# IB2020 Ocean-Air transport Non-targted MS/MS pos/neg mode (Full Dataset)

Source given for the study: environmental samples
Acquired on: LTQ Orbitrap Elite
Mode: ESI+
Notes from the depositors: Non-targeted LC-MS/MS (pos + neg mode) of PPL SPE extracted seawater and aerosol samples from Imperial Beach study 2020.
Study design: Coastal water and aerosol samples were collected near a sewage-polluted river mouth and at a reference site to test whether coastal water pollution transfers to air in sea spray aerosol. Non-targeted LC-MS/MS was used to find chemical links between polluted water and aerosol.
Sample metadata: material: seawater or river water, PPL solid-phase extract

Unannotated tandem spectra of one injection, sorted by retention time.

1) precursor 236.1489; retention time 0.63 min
mass       intensity
121.075    1
146.081    1
176.106    2
218.081    2
218.115    2
236.147    100

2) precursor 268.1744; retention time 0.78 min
mass       intensity
59.953     38
78.936     44
101.001    38
117.053    100
122.121    42
163.928    41
194.154    41
198.164    44
208.138    41
233.963    45
236.090    42
244.885    41
250.142    45

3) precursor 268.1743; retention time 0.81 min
mass       intensity
136.061    100
222.074    5
223.107    5
237.086    5
250.069    5
250.107    4

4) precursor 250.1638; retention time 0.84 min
mass       intensity
176.067    3
177.040    4
178.048    6
178.084    3
184.048    6
189.978    3
204.063    5
204.101    3
205.095    3
206.078    4
206.115    4
218.079    3
218.100    4
222.035    7
222.075    4
232.059    3
232.080    52
232.096    7
232.133    2
233.091    4
239.043    2
240.045    7
250.162    100

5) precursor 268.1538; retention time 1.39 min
mass       intensity
194.117    1
204.066    1
204.102    1
206.080    1
206.117    1
208.132    1
222.073    1
222.112    1
232.060    1
232.094    1
236.091    1
240.102    1
250.070    3
250.105    7
250.144    1
268.152    100

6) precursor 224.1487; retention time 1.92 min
mass       intensity
97.052     14
150.090    12
162.054    18
164.069    26
164.105    20
178.049    17
178.085    35
178.121    17
188.107    16
192.064    20
196.060    15
196.096    29
206.043    30
206.079    100
206.115    67

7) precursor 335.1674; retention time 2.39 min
mass       intensity
273.123    1
275.100    1
289.116    2
291.132    1
303.096    1
303.132    1
307.127    1
317.110    4
317.147    3
318.095    1
335.163    100

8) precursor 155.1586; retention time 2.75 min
mass       intensity
91.053     15
92.060     26
121.097    70
155.158    100

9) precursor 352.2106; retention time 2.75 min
mass       intensity
260.126    1
262.106    1
274.107    1
278.101    1
288.086    1
288.121    2
290.098    1
290.136    1
292.080    1
292.117    1
292.155    1
302.105    1
306.095    1
306.132    2
307.125    1
307.164    1
316.080    1
316.116    2
316.151    1
320.113    3
324.141    1
334.089    2
334.127    6
334.165    2
334.200    1
335.121    1
335.157    1
352.208    100

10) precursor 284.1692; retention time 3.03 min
mass       intensity
89.056     5
89.062     5
117.048    11
117.057    31
133.088    10
156.079    5
170.094    21
206.081    6
220.098    5
222.161    4
224.093    12
224.130    5
224.164    6
238.106    14
240.135    9
240.170    10
242.103    5
248.090    6
248.143    7
252.084    11
252.124    4
266.101    22
266.150    100
266.174    8
267.143    6

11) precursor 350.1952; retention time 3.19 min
mass       intensity
178.158    1
258.113    1
260.129    1
276.121    1
286.108    2
288.123    1
288.159    1
289.118    1
290.099    2
290.140    1
304.117    4
304.155    2
305.113    1
305.147    1
306.134    1
314.107    1
314.135    1
315.096    1
317.148    3
318.100    1
318.151    3
322.124    1
332.113    6
332.150    7
332.186    3
333.106    1
333.143    2
350.195    100

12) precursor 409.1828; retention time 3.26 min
mass       intensity
317.108    12
317.146    11
331.124    19
335.119    15
345.106    13
345.141    23
346.126    19
347.113    11
347.154    16
347.194    12
348.142    14
349.135    43
349.176    19
350.186    52
351.188    28
359.123    27
363.111    16
363.156    39
364.135    14
365.163    20
373.140    30
374.121    11
377.133    45
377.172    22
391.101    27
391.144    100
391.186    72
392.130    14

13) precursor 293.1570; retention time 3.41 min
mass       intensity
105.033    3
171.120    82
172.123    7
262.106    5
275.146    5
293.156    100

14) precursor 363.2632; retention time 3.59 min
mass       intensity
363.195    34
363.262    100

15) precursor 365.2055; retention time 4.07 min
mass       intensity
171.884    1
321.127    1
333.142    1
347.156    1
347.194    1
365.206    100

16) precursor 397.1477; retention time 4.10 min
mass       intensity
107.110    19
152.070    18
164.070    73
166.049    31
196.096    100
291.135    24
305.112    29
319.120    27
329.206    35
333.108    26
335.144    31
337.140    43
347.122    35
351.122    33
351.154    30
353.117    23
365.131    90
365.171    40
379.150    70
379.186    41
379.225    27

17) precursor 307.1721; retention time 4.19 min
mass       intensity
185.136    100
186.139    8
307.172    72

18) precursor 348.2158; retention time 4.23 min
mass       intensity
316.188    7
348.215    100

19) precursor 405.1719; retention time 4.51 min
mass       intensity
405.171    100

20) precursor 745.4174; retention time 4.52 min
mass       intensity
745.414    100
745.581    3

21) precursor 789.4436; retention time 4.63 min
mass       intensity
789.441    100
789.564    4
789.622    3

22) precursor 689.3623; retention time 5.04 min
mass       intensity
184.072    2
190.122    24
191.126    3
220.132    10
221.135    2
248.127    22
249.129    3
307.162    3
615.360    19
616.362    6
689.360    100

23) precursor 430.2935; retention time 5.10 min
mass       intensity
109.101    1
138.128    1
177.151    2
178.159    2
188.143    1
190.158    6
246.222    1
274.215    21
412.177    1
412.283    11
430.296    100

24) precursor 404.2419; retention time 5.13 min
mass       intensity
304.224    2
344.220    35
404.237    100

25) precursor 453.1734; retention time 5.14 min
mass       intensity
57.978     1
60.946     1
67.030     1
67.034     1
71.950     1
85.069     1
86.096     1
92.967     1
125.843    1
146.872    1
149.983    1
245.150    1
250.118    1
263.024    1
279.116    1
349.119    1
357.142    1
360.360    1
361.136    3
371.156    1
389.170    6
409.144    2
409.185    1
435.157    2
453.169    100

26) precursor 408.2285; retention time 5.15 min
mass       intensity
238.128    13
244.191    12
316.211    12
360.237    8
376.134    11
390.218    100

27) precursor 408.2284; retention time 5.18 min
mass       intensity
390.217    100
390.264    37

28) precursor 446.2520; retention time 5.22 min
mass       intensity
55.056     2
58.073     2
61.071     1
72.006     2
198.901    2
287.876    2
361.320    2
446.248    100

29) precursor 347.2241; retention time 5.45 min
mass       intensity
97.100     5
125.095    8
189.111    5
197.116    17
215.127    100
216.130    4
259.152    32
303.179    11
347.223    13

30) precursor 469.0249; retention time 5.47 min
mass       intensity
60.029     28
61.976     31
62.041     29
81.033     54
112.889    37
129.945    32
141.052    69
220.953    100
255.088    41
277.061    38
312.015    40
313.713    35
320.155    47
424.162    39

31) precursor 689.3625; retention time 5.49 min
mass       intensity
176.106    41
177.110    6
206.116    5
234.111    4
601.345    32
602.348    15
603.349    2
689.360    100

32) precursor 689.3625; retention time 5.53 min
mass       intensity
53.901     4
78.900     5
114.137    5
115.075    4
121.065    7
176.106    38
208.968    5
234.114    5
262.027    4
285.121    8
306.046    5
375.923    4
485.792    5
601.346    35
620.891    5
671.232    5
689.363    100

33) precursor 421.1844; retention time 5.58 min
mass       intensity
135.117    2
293.258    3
359.145    3
359.179    4
361.123    2
377.154    4
377.191    3
385.181    10
389.120    4
389.160    3
403.132    4
403.172    4
421.187    100

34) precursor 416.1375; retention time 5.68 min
mass       intensity
190.905    1
192.902    8
193.905    4
252.136    3
337.946    2
344.184    2
356.149    1
380.159    20
384.146    1
398.156    1
398.193    1
416.134    100

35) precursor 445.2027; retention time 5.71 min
mass       intensity
72.080     23
135.079    13
149.059    16
151.074    18
175.110    13
208.205    44
234.109    20
275.108    33
292.262    100
325.143    12
339.156    22
367.151    13
371.145    16
381.165    13
385.124    12
385.161    14
387.192    12
391.327    19
395.145    12
399.177    28
401.152    19
401.189    13
409.162    16
409.339    32
413.207    38
427.129    17
427.171    35
427.348    12

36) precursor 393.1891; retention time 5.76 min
mass       intensity
131.085    10
161.095    7
255.100    7
255.138    7
269.115    10
273.108    9
283.133    7
287.126    14
297.111    8
297.147    11
301.107    7
301.142    9
315.121    13
315.158    15
329.137    11
329.174    10
333.132    13
333.162    11
343.152    8
347.148    10
347.183    10
349.161    9
357.168    11
361.128    18
361.167    8
375.138    17
375.177    17
393.193    100

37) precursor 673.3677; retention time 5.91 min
mass       intensity
149.989    2
156.101    8
176.106    40
177.112    3
206.117    6
234.111    5
454.722    2
585.349    41
586.354    5
673.365    100

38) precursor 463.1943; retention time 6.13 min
mass       intensity
109.064    3
129.036    3
135.080    3
143.085    3
145.100    3
149.095    3
151.057    3
161.095    3
177.090    3
185.130    3
191.106    3
203.088    4
219.119    4
293.154    4
297.146    3
343.115    2
343.152    3
371.182    2
385.164    3
387.176    3
401.192    3
419.161    4
419.204    4
421.065    4
431.126    3
431.171    6
445.179    8
463.197    100

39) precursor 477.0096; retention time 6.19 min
mass       intensity
87.006     10
143.033    59
161.043    48
187.106    15
205.052    23
223.062    100
265.073    12
348.043    9
433.179    17
445.140    18
459.123    20
459.247    16
463.849    7
470.662    7

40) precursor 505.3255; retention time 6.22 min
mass       intensity
389.277    7
469.303    9
487.314    100
488.317    20
505.328    54

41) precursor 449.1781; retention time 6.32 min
mass       intensity
135.080    2
151.075    2
161.096    2
165.091    2
215.106    2
253.121    2
269.116    2
325.142    2
329.139    3
343.152    2
343.190    2
345.177    3
353.137    2
357.132    2
357.170    2
371.148    3
371.185    2
373.161    3
387.177    4
389.160    3
399.180    2
403.177    3
405.186    4
417.147    6
417.190    2
431.158    5
431.203    5
449.171    100

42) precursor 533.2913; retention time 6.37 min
mass       intensity
85.064     2
119.085    3
121.064    3
123.042    2
137.095    2
149.095    3
151.074    3
161.094    2
165.091    2
173.095    3
175.110    3
189.090    2
189.126    2
201.092    2
203.105    2
205.086    2
215.105    2
219.101    2
230.152    2
231.137    2
311.125    2
389.155    2
459.157    2
489.207    3
501.165    6
515.186    5
515.233    3
533.297    100

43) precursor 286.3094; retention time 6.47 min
mass       intensity
286.069    2
286.309    100

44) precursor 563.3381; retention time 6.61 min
mass       intensity
73.029     1
95.049     1
105.069    1
107.085    1
109.064    1
112.873    1
123.080    1
125.060    1
135.079    1
135.117    1
145.100    1
161.096    1
184.073    1
191.107    1
203.104    1
209.115    1
219.138    1
227.140    1
229.121    1
255.099    1
273.072    1
307.170    1
403.304    1
405.444    1
528.186    2
531.181    2
545.246    1
563.340    100

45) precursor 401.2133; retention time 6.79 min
mass       intensity
401.212    100

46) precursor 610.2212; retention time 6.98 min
mass       intensity
464.297    24
482.308    100
483.311    12

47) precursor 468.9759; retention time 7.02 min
mass       intensity
169.012    6
174.067    12
175.074    5
176.078    1
186.015    2
300.970    1
324.061    1
326.950    1
342.071    1
468.975    100

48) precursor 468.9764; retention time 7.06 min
mass       intensity
169.012    5
174.066    12
175.074    5
186.015    2
300.970    1
324.061    1
326.949    1
342.070    1
468.975    100

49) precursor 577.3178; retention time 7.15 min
mass       intensity
57.954     1
81.069     1
99.044     2
109.100    2
112.980    1
119.085    2
135.079    1
151.074    2
157.938    1
164.014    1
173.095    2
173.131    1
177.089    1
189.090    2
189.125    1
211.113    2
221.115    2
241.122    2
251.127    2
285.109    1
306.244    1
383.144    2
426.067    1
444.284    1
472.710    1
522.638    2
527.249    2
577.312    100

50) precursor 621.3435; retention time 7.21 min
mass       intensity
107.084    2
118.096    3
121.100    3
122.047    2
149.095    4
158.897    3
173.094    3
184.072    6
187.810    2
192.789    2
207.101    4
217.123    2
218.186    2
225.128    4
251.127    4
412.717    2
530.173    3
589.187    4
621.343    100

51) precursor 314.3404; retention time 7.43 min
mass       intensity
211.204    4
314.341    100
